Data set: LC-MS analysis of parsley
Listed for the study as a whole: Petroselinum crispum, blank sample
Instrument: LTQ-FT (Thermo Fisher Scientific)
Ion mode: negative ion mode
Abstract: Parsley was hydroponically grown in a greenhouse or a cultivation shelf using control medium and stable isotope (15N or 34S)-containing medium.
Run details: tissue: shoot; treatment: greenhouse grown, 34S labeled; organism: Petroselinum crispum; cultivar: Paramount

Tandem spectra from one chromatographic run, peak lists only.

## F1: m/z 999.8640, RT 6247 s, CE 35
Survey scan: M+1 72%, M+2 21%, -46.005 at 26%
846.2297(21.9%) | 867.4576(19.4%) | 959.9348(25.8%) | 969.4535(30.7%) | 981.5627(38.2%) | 982.4978(100.0%) | 993.8413(44.6%)

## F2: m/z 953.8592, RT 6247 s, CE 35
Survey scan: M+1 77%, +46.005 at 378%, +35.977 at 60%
699.5757(75.5%) | 700.2670(1.2%) | 937.9045(100.0%)

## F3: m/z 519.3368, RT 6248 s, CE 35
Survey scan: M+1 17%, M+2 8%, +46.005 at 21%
265.0848(13.0%) | 266.0238(1.7%) | 459.4026(1.5%) | 475.3457(32.5%) | 476.3552(11.8%) | 477.4366(2.2%) | 501.4248(100.0%) | 502.4641(34.4%) | 503.3806(33.7%) | 504.3542(15.6%)

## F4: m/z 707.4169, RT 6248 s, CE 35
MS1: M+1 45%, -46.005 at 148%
615.2249(18.2%) | 646.1463(41.1%) | 647.4922(20.5%) | 648.7416(22.0%) | 649.6959(18.7%) | 653.4625(18.4%) | 662.9009(23.2%) | 663.6646(28.6%) | 688.5820(39.7%) | 689.5415(100.0%)

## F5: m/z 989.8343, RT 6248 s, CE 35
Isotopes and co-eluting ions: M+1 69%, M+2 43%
448.3853(44.1%) | 760.2492(29.6%) | 868.5878(27.4%) | 923.1182(27.4%) | 944.2229(52.0%) | 946.0913(98.8%) | 954.5619(100.0%) | 960.5765(38.9%) | 969.8801(34.6%) | 971.4326(93.1%)

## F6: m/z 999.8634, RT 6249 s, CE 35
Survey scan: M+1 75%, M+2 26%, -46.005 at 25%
701.9503(16.6%) | 729.2062(10.3%) | 781.9958(12.4%) | 892.2620(7.7%) | 953.5212(22.1%) | 963.3790(7.5%) | 982.3364(100.0%) | 982.9766(10.2%) | 996.6206(12.9%)

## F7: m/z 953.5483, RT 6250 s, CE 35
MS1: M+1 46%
699.6118(67.4%) | 877.3806(1.6%) | 909.7707(2.1%) | 921.6278(1.4%) | 933.0696(1.8%) | 937.8922(100.0%) | 953.5513(2.0%)

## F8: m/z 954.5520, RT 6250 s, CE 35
699.6243(83.8%) | 700.6971(9.7%) | 937.8513(100.0%) | 938.8711(17.8%)

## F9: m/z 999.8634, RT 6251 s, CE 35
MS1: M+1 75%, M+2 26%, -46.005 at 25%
736.5929(51.3%) | 757.9720(18.0%) | 833.2445(23.0%) | 942.2050(41.4%) | 943.8188(27.5%) | 956.2222(38.7%) | 957.6445(27.1%) | 966.2550(29.2%) | 983.5430(100.0%) | 984.3916(49.7%)

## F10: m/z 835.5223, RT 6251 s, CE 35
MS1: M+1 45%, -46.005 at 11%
277.1692(18.4%) | 580.2918(24.8%) | 624.3857(17.8%) | 789.0739(43.5%) | 789.9069(27.7%) | 791.6962(20.3%) | 816.2192(18.2%) | 817.1238(52.3%) | 817.7753(100.0%) | 820.2012(27.5%)

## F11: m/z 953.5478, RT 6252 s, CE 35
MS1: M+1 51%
655.7988(1.6%) | 699.0610(4.8%) | 699.7019(81.4%) | 937.7982(100.0%)

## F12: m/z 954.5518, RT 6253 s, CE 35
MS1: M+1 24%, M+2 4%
699.6722(97.0%) | 700.7376(6.7%) | 937.8689(100.0%) | 938.9699(15.9%)

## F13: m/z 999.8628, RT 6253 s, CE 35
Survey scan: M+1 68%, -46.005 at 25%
690.2310(7.3%) | 771.1860(11.6%) | 806.2117(10.0%) | 852.7690(11.6%) | 938.1395(19.3%) | 955.6665(6.0%) | 956.3871(13.5%) | 981.5184(6.6%) | 982.4178(100.0%) | 983.7800(9.6%)

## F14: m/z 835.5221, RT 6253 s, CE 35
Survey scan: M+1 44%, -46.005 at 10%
580.4134(18.5%) | 624.5131(18.4%) | 754.9309(17.9%) | 776.9733(35.1%) | 789.5332(24.9%) | 791.5845(24.1%) | 816.6345(96.5%) | 817.7216(100.0%) | 819.6392(23.3%) | 820.7830(19.0%)

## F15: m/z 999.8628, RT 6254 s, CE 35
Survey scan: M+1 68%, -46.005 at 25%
547.8527(52.0%) | 620.7472(63.9%) | 769.7899(60.4%) | 868.7633(32.2%) | 895.8033(68.7%) | 915.5543(43.4%) | 937.7205(63.3%) | 940.1682(26.4%) | 941.6598(86.6%) | 984.7134(100.0%)

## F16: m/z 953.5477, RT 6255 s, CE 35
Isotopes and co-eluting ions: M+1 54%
699.6781(67.8%) | 937.8337(100.0%) | 938.5510(1.3%)

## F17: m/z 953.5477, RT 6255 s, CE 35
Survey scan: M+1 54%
699.5900(93.9%) | 700.7017(6.4%) | 937.8452(100.0%) | 938.9726(12.7%)

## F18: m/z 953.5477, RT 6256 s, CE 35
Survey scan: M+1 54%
699.6407(25.1%) | 700.6031(73.9%) | 701.7092(5.5%) | 938.8365(100.0%) | 939.8715(11.6%)

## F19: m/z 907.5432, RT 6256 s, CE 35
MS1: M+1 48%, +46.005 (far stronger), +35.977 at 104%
397.3620(100.0%) | 415.3342(52.0%) | 647.3597(37.5%) | 657.1445(53.0%) | 679.1926(46.8%) | 722.7556(38.5%) | 749.5854(46.9%) | 787.7011(45.8%) | 861.0811(48.4%) | 889.8276(46.6%)

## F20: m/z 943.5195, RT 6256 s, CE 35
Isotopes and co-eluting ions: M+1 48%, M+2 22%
378.8784(36.1%) | 628.9861(42.3%) | 647.2365(75.4%) | 688.7466(100.0%) | 884.2111(30.4%) | 899.1216(57.9%) | 907.4376(55.8%) | 923.1420(51.4%) | 925.6078(81.4%) | 926.8967(72.8%)

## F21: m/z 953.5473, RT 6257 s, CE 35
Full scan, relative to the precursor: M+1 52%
699.7119(21.3%) | 700.6181(65.9%) | 701.6794(7.5%) | 895.1017(1.3%) | 938.8156(100.0%) | 939.8474(11.0%)

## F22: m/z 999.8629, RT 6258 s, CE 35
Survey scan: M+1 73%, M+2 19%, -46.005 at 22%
563.6782(6.9%) | 685.9001(14.3%) | 852.8180(19.2%) | 859.6106(19.8%) | 894.9020(26.3%) | 933.6820(15.4%) | 967.8895(7.0%) | 980.9972(6.9%) | 982.5065(100.0%) | 983.5815(23.3%)

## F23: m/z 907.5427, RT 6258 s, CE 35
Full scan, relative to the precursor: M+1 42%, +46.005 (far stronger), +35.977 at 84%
379.0831(39.1%) | 628.9155(60.9%) | 655.7677(20.8%) | 657.1213(42.5%) | 723.3739(29.7%) | 749.4721(21.7%) | 861.8715(46.4%) | 863.5633(26.1%) | 889.6434(100.0%) | 891.7656(24.8%)

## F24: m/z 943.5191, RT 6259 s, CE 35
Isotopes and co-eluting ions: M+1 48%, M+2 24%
397.1527(61.2%) | 415.4800(55.9%) | 553.6683(50.5%) | 647.5172(66.2%) | 879.7914(55.5%) | 899.1702(68.8%) | 906.9207(100.0%) | 915.9802(60.9%) | 925.1861(61.2%) | 925.8583(58.2%)

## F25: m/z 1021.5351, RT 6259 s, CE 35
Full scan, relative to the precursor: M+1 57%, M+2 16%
579.7227(24.6%) | 776.8184(14.2%) | 789.1995(25.6%) | 953.5645(28.0%) | 960.0055(53.3%) | 962.0947(19.0%) | 975.8081(29.4%) | 976.7595(24.4%) | 1005.8416(66.4%) | 1019.4773(100.0%)

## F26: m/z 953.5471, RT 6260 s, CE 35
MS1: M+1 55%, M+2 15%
699.7020(26.2%) | 700.6462(60.2%) | 701.5741(7.0%) | 938.8499(100.0%) | 939.9438(9.6%)

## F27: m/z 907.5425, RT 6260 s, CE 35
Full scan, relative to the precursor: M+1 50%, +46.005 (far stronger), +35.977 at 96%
277.2585(51.1%) | 379.2208(80.0%) | 601.2335(22.5%) | 629.2101(31.9%) | 657.0172(100.0%) | 845.6234(30.8%) | 847.5114(56.5%) | 888.0760(27.8%) | 889.8474(68.3%) | 891.8651(23.2%)

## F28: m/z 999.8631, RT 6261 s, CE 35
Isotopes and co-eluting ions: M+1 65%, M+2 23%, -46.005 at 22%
606.5441(14.4%) | 619.3007(13.4%) | 701.7910(15.4%) | 730.1317(21.2%) | 895.7252(24.3%) | 971.8545(24.4%) | 973.1812(16.5%) | 980.4758(13.4%) | 982.5444(94.1%) | 983.5594(100.0%)

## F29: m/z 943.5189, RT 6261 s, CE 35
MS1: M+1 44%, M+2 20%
397.3824(13.7%) | 620.5688(13.0%) | 656.9817(12.9%) | 687.6689(12.5%) | 688.4022(12.4%) | 785.1792(11.4%) | 827.7595(8.5%) | 899.1603(12.9%) | 926.1441(100.0%) | 926.9592(12.7%)

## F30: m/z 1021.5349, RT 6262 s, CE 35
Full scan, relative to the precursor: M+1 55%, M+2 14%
481.8781(11.6%) | 529.1536(21.3%) | 579.0837(54.9%) | 791.9155(68.9%) | 931.9800(100.0%) | 955.9839(13.2%) | 962.9452(24.4%) | 1003.9570(40.8%)

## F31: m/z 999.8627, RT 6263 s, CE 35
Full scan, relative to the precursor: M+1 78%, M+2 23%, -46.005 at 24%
327.0745(38.1%) | 437.4105(16.2%) | 694.0547(32.1%) | 910.0758(40.7%) | 938.4409(21.1%) | 945.8951(47.8%) | 946.7727(34.4%) | 954.3533(19.8%) | 982.5693(100.0%) | 983.5688(49.5%)

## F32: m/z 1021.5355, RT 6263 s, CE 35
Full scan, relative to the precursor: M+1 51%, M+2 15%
515.3162(100.0%) | 691.6469(42.7%) | 747.9965(38.0%) | 751.7088(21.2%) | 757.5094(51.5%) | 903.5914(41.3%) | 940.9199(46.2%) | 992.8137(26.5%) | 1000.5098(20.1%) | 1005.8826(29.7%)

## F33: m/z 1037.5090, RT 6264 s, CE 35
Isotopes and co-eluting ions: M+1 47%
381.2354(41.6%) | 440.8145(62.0%) | 493.7781(99.6%) | 506.5541(47.5%) | 686.8507(35.7%) | 725.5445(75.7%) | 923.6311(90.4%) | 979.9803(38.6%) | 993.8088(100.0%) | 1018.9370(67.5%)

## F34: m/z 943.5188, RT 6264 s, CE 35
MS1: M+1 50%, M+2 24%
277.1936(59.3%) | 416.2886(52.6%) | 565.3813(44.0%) | 630.3401(100.0%) | 864.8723(45.8%) | 881.9411(39.4%) | 883.6711(46.4%) | 898.1219(45.8%) | 926.3023(98.6%) | 927.5699(75.0%)

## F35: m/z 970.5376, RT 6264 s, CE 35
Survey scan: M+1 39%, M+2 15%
391.6568(14.6%) | 452.5156(27.7%) | 580.7495(12.2%) | 708.7225(34.9%) | 715.7009(18.2%) | 886.2886(54.9%) | 910.5449(11.0%) | 943.4153(23.0%) | 952.5632(100.0%)

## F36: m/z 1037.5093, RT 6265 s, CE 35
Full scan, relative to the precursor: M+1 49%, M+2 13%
623.6243(54.2%) | 723.6307(58.4%) | 754.4639(48.7%) | 802.8947(49.4%) | 813.0555(82.9%) | 826.6447(61.6%) | 909.0597(100.0%) | 953.6779(83.3%) | 1000.0613(37.0%) | 1019.7625(46.5%)

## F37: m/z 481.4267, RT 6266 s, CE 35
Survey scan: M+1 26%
281.0269(1.4%) | 331.0510(1.0%) | 393.4321(1.2%) | 423.4431(3.1%) | 435.4861(3.7%) | 436.9060(1.7%) | 437.5325(10.4%) | 445.4432(2.2%) | 463.5094(100.0%)

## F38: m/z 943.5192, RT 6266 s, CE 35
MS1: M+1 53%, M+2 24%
397.4462(23.7%) | 594.3941(27.6%) | 657.6094(100.0%) | 689.6782(46.4%) | 705.6986(28.3%) | 881.7025(30.5%) | 907.9269(93.9%) | 910.5484(67.4%) | 926.1030(28.5%) | 941.8669(78.4%)

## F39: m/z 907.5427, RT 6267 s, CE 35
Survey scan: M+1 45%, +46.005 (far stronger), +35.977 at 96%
397.1621(65.4%) | 398.3286(76.6%) | 565.5624(100.0%) | 646.9852(60.4%) | 655.6805(67.6%) | 657.8765(75.6%) | 763.0600(71.7%) | 862.3046(69.1%) | 872.4659(64.0%) | 893.7795(50.2%)

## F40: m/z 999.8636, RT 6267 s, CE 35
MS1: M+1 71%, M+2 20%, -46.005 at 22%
396.7479(58.6%) | 629.8763(31.6%) | 775.7278(28.1%) | 861.0787(37.5%) | 941.6339(46.2%) | 943.3499(51.8%) | 965.7891(31.7%) | 971.3340(96.5%) | 983.7393(100.0%) | 984.5781(48.5%)

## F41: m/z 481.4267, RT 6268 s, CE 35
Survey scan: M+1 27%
419.5133(100.0%) | 435.4641(1.1%) | 437.5570(1.9%) | 463.4341(20.4%)

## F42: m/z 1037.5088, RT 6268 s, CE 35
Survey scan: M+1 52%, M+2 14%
487.4872(33.9%) | 635.4159(56.4%) | 768.5935(64.7%) | 784.5334(90.3%) | 785.9680(46.6%) | 807.5245(80.1%) | 932.0126(74.4%) | 991.1079(100.0%) | 997.2830(36.5%) | 1017.1887(82.0%)

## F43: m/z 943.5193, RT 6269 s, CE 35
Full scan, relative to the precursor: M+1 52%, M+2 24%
415.3360(31.8%) | 630.0617(26.1%) | 769.4429(22.0%) | 830.9526(26.7%) | 882.4108(20.3%) | 883.3397(35.4%) | 899.8916(71.8%) | 900.8623(52.1%) | 925.8987(100.0%) | 926.7781(39.5%)

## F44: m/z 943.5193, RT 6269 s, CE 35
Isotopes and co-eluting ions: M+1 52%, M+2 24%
397.0645(73.0%) | 415.0690(40.6%) | 664.6245(55.5%) | 703.1353(47.5%) | 776.0216(70.7%) | 901.3383(37.8%) | 901.9444(52.7%) | 904.9662(34.6%) | 908.7626(63.3%) | 927.4995(100.0%)

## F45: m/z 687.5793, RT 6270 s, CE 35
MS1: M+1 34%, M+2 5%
255.2983(4.5%) | 279.2048(5.0%) | 356.4224(1.6%) | 393.1277(1.9%) | 580.0381(1.3%) | 641.6169(100.0%) | 642.6844(2.0%) | 643.5475(5.2%) | 645.0921(2.2%) | 669.3967(6.4%)

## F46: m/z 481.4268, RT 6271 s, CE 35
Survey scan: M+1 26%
280.9811(1.9%) | 420.3881(3.6%) | 423.3187(1.1%) | 435.4936(2.7%) | 436.9197(2.1%) | 445.3752(1.7%) | 463.4623(100.0%) | 464.4751(1.4%)

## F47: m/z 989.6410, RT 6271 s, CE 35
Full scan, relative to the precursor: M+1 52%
688.4375(63.7%) | 700.1470(70.3%) | 881.1553(76.6%) | 885.8740(100.0%) | 903.3237(60.8%) | 922.9414(56.3%) | 929.4745(67.3%) | 948.7931(90.1%) | 968.9548(67.0%) | 972.0338(56.3%)

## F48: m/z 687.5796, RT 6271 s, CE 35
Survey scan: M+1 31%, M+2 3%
280.2758(2.0%) | 281.3330(3.3%) | 465.5103(1.5%) | 529.3206(1.3%) | 627.5620(2.7%) | 641.6049(100.0%) | 643.4271(3.5%) | 651.2758(2.2%) | 669.4144(3.6%) | 671.1160(2.1%)

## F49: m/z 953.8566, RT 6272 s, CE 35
699.6671(72.4%) | 937.8848(100.0%)

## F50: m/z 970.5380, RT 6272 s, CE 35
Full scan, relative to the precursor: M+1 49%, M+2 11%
480.5524(27.3%) | 605.1331(32.6%) | 714.6125(23.7%) | 890.5964(27.3%) | 905.0074(100.0%) | 908.9672(30.3%) | 923.8633(61.4%) | 929.1053(30.9%) | 952.3972(62.7%) | 953.0381(43.4%)

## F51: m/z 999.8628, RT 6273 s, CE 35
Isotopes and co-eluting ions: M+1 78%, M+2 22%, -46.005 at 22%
444.2367(23.4%) | 471.2959(26.9%) | 603.7755(39.7%) | 668.4988(13.1%) | 782.0470(14.3%) | 939.6759(11.9%) | 981.6027(40.3%) | 982.4902(100.0%)

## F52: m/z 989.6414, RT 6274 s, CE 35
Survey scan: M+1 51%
658.9465(24.0%) | 731.4875(54.9%) | 816.9590(42.0%) | 846.5608(13.1%) | 880.7867(100.0%) | 925.7111(21.2%) | 927.6705(49.3%) | 972.0597(89.5%) | 972.7797(19.5%)

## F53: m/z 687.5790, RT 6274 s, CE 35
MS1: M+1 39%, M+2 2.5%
255.2886(2.5%) | 256.2699(1.9%) | 279.2610(4.8%) | 280.3173(6.9%) | 281.3513(3.5%) | 641.6808(100.0%) | 643.2055(3.6%) | 651.4412(1.3%) | 669.1105(4.8%) | 669.8475(1.5%)

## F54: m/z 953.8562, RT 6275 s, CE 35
699.6017(81.0%) | 937.8767(100.0%)

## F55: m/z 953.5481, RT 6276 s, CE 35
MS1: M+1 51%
641.2192(1.4%) | 699.6339(75.6%) | 936.0855(1.0%) | 937.8459(100.0%) | 938.5421(1.9%)

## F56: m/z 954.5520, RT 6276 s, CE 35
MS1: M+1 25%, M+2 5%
699.6204(72.4%) | 700.6057(12.8%) | 937.8173(100.0%) | 938.9223(18.1%)

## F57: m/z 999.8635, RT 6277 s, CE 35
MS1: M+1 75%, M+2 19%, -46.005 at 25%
728.1387(31.1%) | 823.5444(32.8%) | 896.9449(19.8%) | 911.8339(52.7%) | 926.3571(13.8%) | 947.4879(12.2%) | 963.6611(100.0%) | 981.7981(57.2%) | 982.6135(56.7%) | 999.8578(19.8%)

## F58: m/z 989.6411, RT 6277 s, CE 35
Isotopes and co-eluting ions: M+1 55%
397.2493(65.7%) | 665.4314(28.2%) | 757.8616(33.4%) | 846.9958(26.4%) | 882.8625(27.8%) | 902.7820(36.4%) | 946.8960(24.8%) | 947.6033(31.2%) | 953.6902(69.6%) | 971.8406(100.0%)

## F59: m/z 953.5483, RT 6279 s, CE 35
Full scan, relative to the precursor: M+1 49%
699.6142(70.0%) | 908.1162(1.0%) | 936.3503(1.2%) | 937.8040(100.0%)

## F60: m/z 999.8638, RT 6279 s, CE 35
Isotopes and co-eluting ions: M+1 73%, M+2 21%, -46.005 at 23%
529.3846(46.6%) | 535.7786(32.0%) | 801.8625(25.6%) | 854.4629(37.5%) | 920.1010(51.6%) | 955.8101(47.1%) | 965.9971(25.8%) | 980.0959(25.8%) | 981.5544(97.5%) | 982.6907(100.0%)

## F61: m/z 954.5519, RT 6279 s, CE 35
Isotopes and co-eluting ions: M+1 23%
699.6053(85.1%) | 700.7204(11.1%) | 937.7935(100.0%) | 938.8840(27.4%)

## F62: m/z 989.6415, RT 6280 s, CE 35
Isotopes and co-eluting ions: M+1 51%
503.2124(13.9%) | 717.5685(17.9%) | 723.6102(18.5%) | 818.8558(13.0%) | 903.9084(17.2%) | 925.1897(23.6%) | 927.6284(12.5%) | 953.3989(100.0%) | 955.2532(16.0%) | 971.7552(23.0%)

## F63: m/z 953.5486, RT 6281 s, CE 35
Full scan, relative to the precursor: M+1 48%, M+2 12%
509.1373(1.3%) | 699.5716(74.3%) | 852.7436(1.6%) | 868.9639(1.1%) | 879.1888(1.1%) | 935.9172(1.1%) | 937.7400(100.0%) | 938.4775(1.5%)

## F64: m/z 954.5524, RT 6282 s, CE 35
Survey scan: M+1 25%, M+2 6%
699.5670(83.3%) | 700.6473(10.0%) | 937.8268(100.0%) | 938.8372(18.8%)

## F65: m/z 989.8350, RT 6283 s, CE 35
431.3883(27.0%) | 567.4738(32.3%) | 699.7089(29.1%) | 715.2877(64.7%) | 887.8737(40.6%) | 901.5925(37.9%) | 937.9855(31.5%) | 944.1133(23.1%) | 947.2961(22.9%) | 972.0837(100.0%)

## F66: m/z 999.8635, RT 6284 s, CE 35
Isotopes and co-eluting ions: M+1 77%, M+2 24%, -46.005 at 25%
519.3303(6.0%) | 651.2802(12.2%) | 798.9319(8.4%) | 829.1910(7.1%) | 865.4985(28.1%) | 898.6010(10.0%) | 931.9478(5.5%) | 952.8098(16.5%) | 982.6343(100.0%) | 983.8074(8.0%)

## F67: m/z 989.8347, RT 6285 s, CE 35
432.1363(71.6%) | 509.8773(20.7%) | 818.1355(100.0%) | 822.1707(25.1%) | 854.9727(33.3%) | 857.9219(22.3%) | 909.5305(27.5%) | 912.7843(29.2%) | 927.6427(23.7%) | 944.0725(23.6%)

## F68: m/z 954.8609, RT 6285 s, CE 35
699.6281(22.1%) | 700.6762(55.3%) | 938.8020(100.0%)

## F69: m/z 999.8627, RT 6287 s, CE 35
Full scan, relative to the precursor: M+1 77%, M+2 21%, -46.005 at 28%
403.2436(24.1%) | 866.3590(81.4%) | 868.0094(78.3%) | 880.1788(24.2%) | 922.1287(18.1%) | 958.8551(24.2%) | 967.6616(16.1%) | 982.6973(100.0%) | 983.4430(51.7%)

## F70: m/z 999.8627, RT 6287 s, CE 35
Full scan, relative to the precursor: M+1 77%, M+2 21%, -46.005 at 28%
550.1173(24.3%) | 821.5441(24.2%) | 875.6395(34.1%) | 940.0759(47.6%) | 943.7557(31.2%) | 947.1437(28.9%) | 957.8013(27.4%) | 969.5480(49.4%) | 980.6332(46.4%) | 983.7471(100.0%)

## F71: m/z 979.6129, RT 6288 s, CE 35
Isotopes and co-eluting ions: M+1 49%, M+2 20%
398.1484(78.1%) | 620.9374(62.0%) | 682.9390(70.1%) | 773.0490(64.2%) | 844.8220(44.4%) | 919.9522(100.0%) | 933.7067(52.4%) | 941.7800(54.3%) | 943.4405(89.0%) | 960.3362(40.5%)

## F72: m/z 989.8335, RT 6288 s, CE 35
562.4279(21.7%) | 699.7031(29.4%) | 848.8448(51.5%) | 881.8447(20.0%) | 929.9670(21.2%) | 937.7964(72.4%) | 953.5347(100.0%)

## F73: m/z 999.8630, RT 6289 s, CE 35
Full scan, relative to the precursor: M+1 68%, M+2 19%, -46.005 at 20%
298.9867(8.1%) | 409.7013(7.3%) | 554.4962(28.0%) | 940.5717(16.1%) | 956.7451(23.9%) | 982.4878(100.0%) | 983.1591(13.9%) | 983.9236(12.6%)

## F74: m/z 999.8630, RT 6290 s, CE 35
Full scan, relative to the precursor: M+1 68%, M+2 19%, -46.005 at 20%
651.2115(31.1%) | 698.6850(30.3%) | 855.7006(18.2%) | 913.7322(40.0%) | 915.7598(31.3%) | 929.9065(30.3%) | 943.6598(25.5%) | 960.4738(47.3%) | 974.0294(19.1%) | 983.7338(100.0%)

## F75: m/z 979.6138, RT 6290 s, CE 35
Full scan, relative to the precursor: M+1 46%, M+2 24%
378.9377(100.0%) | 396.7599(24.7%) | 681.3690(29.4%) | 879.2028(41.8%) | 935.5358(30.7%) | 937.2057(27.6%) | 943.1772(28.7%) | 958.8757(57.2%) | 960.8508(35.5%) | 963.3641(38.2%)

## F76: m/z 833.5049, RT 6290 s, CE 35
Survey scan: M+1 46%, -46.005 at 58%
537.5435(18.8%) | 578.4898(25.2%) | 771.2088(35.7%) | 773.6834(33.9%) | 777.6336(18.5%) | 787.4987(83.6%) | 788.9112(19.2%) | 789.8384(30.7%) | 797.2000(34.9%) | 815.6971(100.0%)

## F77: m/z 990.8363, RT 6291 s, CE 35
700.4762(20.9%) | 773.1823(17.6%) | 880.8503(17.6%) | 932.6174(21.2%) | 938.8989(22.4%) | 944.0833(100.0%) | 947.0138(19.0%) | 954.6516(87.1%) | 972.4104(38.4%) | 973.1931(19.7%)

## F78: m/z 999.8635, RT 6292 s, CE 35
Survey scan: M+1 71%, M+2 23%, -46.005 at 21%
474.9222(45.7%) | 772.0696(67.5%) | 811.0341(50.3%) | 861.4036(41.0%) | 869.3914(59.9%) | 885.7875(44.5%) | 941.9865(32.3%) | 965.7095(33.8%) | 981.7402(44.6%) | 983.8073(100.0%)

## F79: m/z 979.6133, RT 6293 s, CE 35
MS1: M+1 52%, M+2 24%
283.3344(47.2%) | 397.4207(49.8%) | 528.9346(52.1%) | 659.3749(46.0%) | 677.2866(47.4%) | 680.9761(100.0%) | 905.0682(35.7%) | 939.1861(46.0%) | 960.4265(28.9%) | 961.8464(35.8%)

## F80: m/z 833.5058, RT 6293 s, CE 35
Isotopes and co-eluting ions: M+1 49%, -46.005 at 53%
578.5236(32.1%) | 579.5290(18.7%) | 775.3962(29.0%) | 787.5062(100.0%) | 788.6675(27.2%) | 789.9273(36.6%) | 796.8242(18.8%) | 814.8820(34.9%) | 815.7556(57.7%) | 817.6856(14.7%)

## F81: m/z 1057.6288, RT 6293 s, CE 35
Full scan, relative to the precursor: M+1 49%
521.5103(29.8%) | 727.8586(18.0%) | 802.2251(78.9%) | 924.9926(18.1%) | 934.7089(32.2%) | 1012.7177(100.0%) | 1028.9342(20.9%) | 1037.0205(16.9%) | 1040.1437(26.1%) | 1049.2307(28.7%)

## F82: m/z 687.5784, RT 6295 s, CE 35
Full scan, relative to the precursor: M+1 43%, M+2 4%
255.3101(4.7%) | 280.2795(10.3%) | 281.2954(8.2%) | 423.2045(2.2%) | 641.7004(100.0%) | 643.0988(3.8%) | 643.7761(4.8%) | 649.5417(2.5%) | 669.6542(5.8%) | 685.4416(2.5%)

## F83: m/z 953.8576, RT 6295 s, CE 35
699.6730(83.9%) | 937.7878(100.0%) | 938.4365(2.0%)

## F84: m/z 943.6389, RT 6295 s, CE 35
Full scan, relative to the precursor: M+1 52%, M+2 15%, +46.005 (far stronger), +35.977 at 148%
613.4749(11.2%) | 647.7336(8.8%) | 690.6024(8.8%) | 881.6719(13.5%) | 899.9044(67.0%) | 907.1188(19.4%) | 925.8054(100.0%) | 926.9770(7.8%) | 928.1199(16.0%) | 940.8608(10.2%)

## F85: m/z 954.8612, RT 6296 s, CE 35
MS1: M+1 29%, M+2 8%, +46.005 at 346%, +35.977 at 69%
699.7177(24.8%) | 700.6706(70.7%) | 813.6375(1.1%) | 922.9870(1.8%) | 938.3260(17.6%) | 938.9770(100.0%)

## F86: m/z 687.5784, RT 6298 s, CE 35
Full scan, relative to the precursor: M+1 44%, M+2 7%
255.2430(2.6%) | 279.3414(7.6%) | 280.2586(8.4%) | 558.5408(2.6%) | 641.6343(100.0%) | 642.4101(3.2%) | 643.5423(7.4%) | 669.4686(6.5%) | 670.5047(2.2%) | 671.7185(2.5%)

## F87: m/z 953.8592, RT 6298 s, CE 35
699.5894(71.5%) | 865.6949(1.3%) | 937.2950(2.6%) | 937.9152(100.0%)

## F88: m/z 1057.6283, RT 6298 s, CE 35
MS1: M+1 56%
619.6941(34.2%) | 660.4561(27.8%) | 762.9288(38.3%) | 790.6469(52.7%) | 802.7799(28.7%) | 908.8784(43.2%) | 951.5640(77.4%) | 996.1611(34.1%) | 998.7394(100.0%) | 1012.7815(65.2%)

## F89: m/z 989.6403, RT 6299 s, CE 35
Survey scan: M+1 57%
496.2897(20.6%) | 639.4170(100.0%) | 719.5574(35.0%) | 803.8452(32.7%) | 871.4500(72.0%) | 882.2109(32.9%) | 885.5232(37.1%) | 928.8439(31.0%) | 931.6654(57.6%) | 971.9171(26.8%)

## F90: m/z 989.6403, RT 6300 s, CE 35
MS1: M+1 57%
526.4568(19.1%) | 620.7003(15.4%) | 675.5127(47.6%) | 915.3373(16.1%) | 925.7374(21.6%) | 929.0499(29.2%) | 938.0082(27.8%) | 944.2661(43.5%) | 953.6335(100.0%) | 972.0481(22.7%)

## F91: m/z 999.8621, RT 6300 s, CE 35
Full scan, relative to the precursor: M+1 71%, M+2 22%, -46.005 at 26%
329.3666(8.9%) | 609.6288(8.2%) | 647.8901(11.3%) | 744.5455(8.2%) | 776.6610(12.7%) | 814.2587(26.8%) | 825.6349(53.3%) | 981.6710(18.9%) | 982.3779(8.9%) | 999.8721(100.0%)

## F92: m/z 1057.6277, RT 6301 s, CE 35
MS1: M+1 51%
845.4542(35.0%) | 890.8031(68.0%) | 921.6051(61.2%) | 972.9314(36.7%) | 998.7676(34.5%) | 1012.7974(73.7%) | 1029.8668(63.0%) | 1038.6772(100.0%) | 1039.7152(43.7%) | 1041.2351(50.5%)

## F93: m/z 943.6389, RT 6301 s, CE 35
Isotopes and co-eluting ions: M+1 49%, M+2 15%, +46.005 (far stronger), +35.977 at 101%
343.2468(46.8%) | 575.6801(27.1%) | 786.5378(27.1%) | 802.2705(34.8%) | 855.8992(38.4%) | 884.2674(40.6%) | 897.5452(37.2%) | 899.7645(100.0%) | 926.0472(60.5%) | 927.0385(20.3%)

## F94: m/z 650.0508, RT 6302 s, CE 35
610.0296(55.9%) | 631.6059(100.0%) | 633.3597(39.8%)

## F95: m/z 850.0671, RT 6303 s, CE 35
786.6798(100.0%) | 831.5123(45.8%)

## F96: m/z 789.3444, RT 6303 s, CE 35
458.4400(34.1%) | 521.5263(19.3%) | 535.4119(58.6%) | 537.4042(30.5%) | 621.4641(18.4%) | 685.6008(14.8%) | 729.9794(19.7%) | 743.3232(33.2%) | 771.2757(100.0%) | 773.8860(20.4%)

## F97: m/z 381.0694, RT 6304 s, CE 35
240.0722(35.4%) | 253.2275(60.7%) | 281.2307(100.0%) | 307.2954(72.9%)

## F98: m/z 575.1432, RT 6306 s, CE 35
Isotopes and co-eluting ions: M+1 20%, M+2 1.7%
457.2579(3.5%) | 475.2927(1.0%) | 486.4907(1.1%) | 487.2449(2.0%) | 500.5161(2.9%) | 501.3022(14.9%) | 519.1382(6.4%) | 531.0602(100.0%)

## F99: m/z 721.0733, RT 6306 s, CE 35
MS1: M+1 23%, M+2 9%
531.0798(6.2%) | 574.2440(3.9%) | 575.1118(48.1%) | 603.1205(10.7%) | 630.5353(1.7%) | 646.4486(21.7%) | 647.1675(84.5%) | 676.0715(17.4%) | 677.0712(100.0%)

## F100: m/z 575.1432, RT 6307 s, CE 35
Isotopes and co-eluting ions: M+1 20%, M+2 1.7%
457.3327(2.6%) | 458.3397(1.1%) | 487.0110(2.7%) | 501.1518(14.5%) | 502.1777(6.8%) | 519.1592(3.9%) | 520.1410(3.3%) | 531.0927(100.0%) | 532.1736(40.8%)

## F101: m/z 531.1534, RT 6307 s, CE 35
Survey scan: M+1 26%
457.1763(50.0%) | 469.3423(1.4%) | 475.0670(17.0%) | 484.9770(1.1%) | 486.9408(10.9%) | 501.2388(100.0%) | 519.0087(42.1%)

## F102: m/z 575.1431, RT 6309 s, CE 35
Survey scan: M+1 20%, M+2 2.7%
429.2245(2.2%) | 457.1173(3.4%) | 475.0726(1.8%) | 486.9526(2.3%) | 501.0910(18.0%) | 519.1712(4.8%) | 528.7173(1.5%) | 531.0324(100.0%)

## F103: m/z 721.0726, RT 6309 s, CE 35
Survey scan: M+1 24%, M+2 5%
531.1574(7.1%) | 575.0509(48.5%) | 603.0850(8.5%) | 630.9345(1.3%) | 646.9120(100.0%) | 675.9747(16.7%) | 676.9595(94.4%)

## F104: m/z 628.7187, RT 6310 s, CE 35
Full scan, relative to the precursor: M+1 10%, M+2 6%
190.9161(1.6%) | 336.8993(28.7%) | 482.4987(100.0%) | 584.4516(1.8%) | 585.2213(1.2%) | 610.3857(1.0%)

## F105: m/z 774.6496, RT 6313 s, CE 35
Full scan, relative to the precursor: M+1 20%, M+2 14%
336.8312(12.7%) | 482.5478(48.1%) | 627.7454(11.9%) | 628.4378(100.0%) | 684.5790(2.3%) | 700.5700(2.4%) | 728.6768(1.4%) | 730.5925(2.2%) | 751.1641(1.6%) | 756.0078(1.9%)

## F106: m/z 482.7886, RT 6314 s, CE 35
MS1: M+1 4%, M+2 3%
190.9461(7.0%) | 292.8366(3.2%) | 336.9091(100.0%) | 408.9377(1.8%) | 437.9704(1.0%) | 438.8523(4.9%) | 464.7606(1.5%)

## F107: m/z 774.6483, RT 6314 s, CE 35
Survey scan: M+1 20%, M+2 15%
336.7312(8.7%) | 628.3641(100.0%) | 684.6027(10.2%) | 689.9431(5.2%) | 703.0620(6.3%) | 728.6548(5.5%) | 730.5154(15.0%) | 739.1631(5.9%) | 752.0481(5.4%) | 756.6136(10.2%)

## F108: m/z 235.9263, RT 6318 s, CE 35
145.8860(100.0%) | 192.0451(7.3%) | 217.9416(1.4%)

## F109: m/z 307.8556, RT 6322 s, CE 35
234.2355(2.2%) | 234.9875(2.5%) | 236.0577(7.9%) | 258.9037(1.8%) | 262.0869(3.7%) | 263.8113(100.0%) | 265.1026(2.0%) | 267.0811(1.7%) | 280.0029(3.7%) | 289.9050(29.1%)

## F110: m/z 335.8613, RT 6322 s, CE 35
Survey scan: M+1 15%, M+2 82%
190.0262(30.9%) | 191.0040(11.9%) | 261.8286(7.0%) | 280.0161(4.0%) | 289.8693(3.2%) | 291.8363(100.0%) | 303.8759(4.5%) | 305.7701(3.4%) | 317.7213(19.9%) | 320.3854(3.9%)

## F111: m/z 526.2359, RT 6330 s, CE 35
435.7868(13.5%) | 468.2004(12.6%) | 481.5560(100.0%) | 482.7515(17.0%) | 496.6819(9.0%) | 498.7003(21.4%) | 503.7937(18.0%) | 507.8127(32.5%) | 508.5247(21.9%) | 516.9792(37.6%)

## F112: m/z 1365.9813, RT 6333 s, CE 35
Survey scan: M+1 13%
1105.8535(78.9%) | 1205.8958(100.0%) | 1218.6333(11.7%) | 1319.4761(17.1%)

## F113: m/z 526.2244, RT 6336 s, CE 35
435.9835(100.0%) | 455.1894(49.1%) | 481.6547(57.4%) | 482.9279(36.5%) | 484.4285(43.1%) | 496.2638(36.3%) | 504.7733(38.2%) | 507.7456(25.9%) | 508.6163(76.3%) | 511.9899(49.1%)

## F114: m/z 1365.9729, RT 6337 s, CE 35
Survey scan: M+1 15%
1006.1049(65.6%) | 1106.0623(52.1%) | 1205.9714(100.0%) | 1242.1578(10.8%) | 1250.2375(16.4%) | 1275.0967(14.0%)

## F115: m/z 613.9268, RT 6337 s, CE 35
507.6886(19.3%) | 524.1402(45.3%) | 542.6452(20.2%) | 570.5347(32.3%) | 578.6006(43.7%) | 591.3373(23.1%) | 595.4885(100.0%) | 598.9053(47.2%) | 599.7955(42.7%) | 604.1428(67.7%)

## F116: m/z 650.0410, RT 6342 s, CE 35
543.9440(24.3%) | 577.6047(20.8%) | 591.6763(21.7%) | 605.6672(21.4%) | 614.8419(18.1%) | 623.3590(24.3%) | 631.7950(43.8%) | 632.6270(18.5%) | 635.2090(64.8%) | 636.4531(100.0%)

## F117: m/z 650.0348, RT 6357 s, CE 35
575.2566(63.5%) | 587.7969(37.7%) | 601.1125(50.8%) | 603.5078(36.0%) | 605.5493(100.0%) | 606.6498(80.8%) | 619.0067(72.1%)

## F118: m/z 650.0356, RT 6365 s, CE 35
543.6700(14.9%) | 578.6369(33.7%) | 588.8505(24.4%) | 590.8657(23.5%) | 603.3041(93.0%) | 609.0981(27.2%) | 612.6567(28.8%) | 627.1103(60.0%) | 628.3421(100.0%) | 631.6441(57.6%)
